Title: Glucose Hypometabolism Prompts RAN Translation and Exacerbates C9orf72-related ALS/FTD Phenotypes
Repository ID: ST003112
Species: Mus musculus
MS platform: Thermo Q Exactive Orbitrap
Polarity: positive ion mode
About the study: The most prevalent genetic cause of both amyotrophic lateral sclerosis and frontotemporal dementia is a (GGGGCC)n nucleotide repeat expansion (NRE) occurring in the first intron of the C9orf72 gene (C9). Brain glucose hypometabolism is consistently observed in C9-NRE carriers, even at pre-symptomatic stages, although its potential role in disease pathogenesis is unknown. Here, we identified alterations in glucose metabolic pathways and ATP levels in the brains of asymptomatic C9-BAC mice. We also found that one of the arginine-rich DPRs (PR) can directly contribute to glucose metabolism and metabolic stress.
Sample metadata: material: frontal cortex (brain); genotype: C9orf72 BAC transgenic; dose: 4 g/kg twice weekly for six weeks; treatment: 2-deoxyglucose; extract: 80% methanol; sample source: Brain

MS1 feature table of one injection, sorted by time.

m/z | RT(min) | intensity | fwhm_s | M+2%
169.075 | 2.81 | 3.0e5 | 10 | -
139.086 | 2.81 | 1.8e5 | 10 | -
183.149 | 2.81 | 1.7e5 | 13 | -
230.101 | 2.81 | 5.8e4 | 10 | -
255.064 | 2.81 | 4.7e4 | 12 | -
296.134 | 2.81 | 4.3e4 | 13 | -
109.076 | 2.81 | 3.2e4 | 20 | -
228.137 | 2.83 | 2.9e5 | 12 | -
158.092 | 2.83 | 2.1e5 | 8 | -
110.060 | 2.83 | 1.6e5 | 12 | -
173.128 | 2.83 | 9.9e4 | 9 | -
227.174 | 2.83 | 8.5e4 | 18 | -
186.221 | 2.83 | 6.3e4 | 24 | -
168.101 | 2.83 | 5.0e4 | 43 | -
348.273 | 2.83 | 3.9e4 | 10 | -
134.081 | 2.86 | 1.2e5 | 14 | -
377.315 | 2.86 | 9.4e4 | 20 | -
172.205 | 2.86 | 9.3e4 | 16 | -
322.273 | 2.86 | 8.7e4 | 21 | -
279.169 | 2.86 | 7.5e4 | 10 | -
167.154 | 2.86 | 6.3e4 | 14 | -
196.107 | 2.86 | 4.3e4 | 13 | -
157.133 | 2.86 | 4.1e4 | 165 | -
269.158 | 2.86 | 4.1e4 | 6 | -
163.086 | 2.86 | 3.6e4 | 24 | -
302.242 | 2.88 | 3.7e5 | 5 | -
102.091 | 2.88 | 3.2e5 | 10 | -
200.200 | 2.88 | 3.0e5 | 13 | -
245.185 | 2.88 | 2.7e5 | 6 | -
278.247 | 2.88 | 2.7e5 | 21 | -
266.172 | 2.88 | 2.4e5 | 5 | -
391.282 | 2.88 | 2.4e5 | 5 | -
136.021 | 2.88 | 1.7e5 | 5 | -
228.231 | 2.88 | 1.6e5 | 34 | -
159.082 | 2.88 | 1.6e5 | 5 | -
536.163 | 2.88 | 1.5e5 | 5 | -
213.159 | 2.88 | 1.5e5 | 5 | -
198.184 | 2.88 | 1.4e5 | 9 | -
252.158 | 2.88 | 1.3e5 | 6 | -
305.151 | 2.88 | 1.2e5 | 6 | -
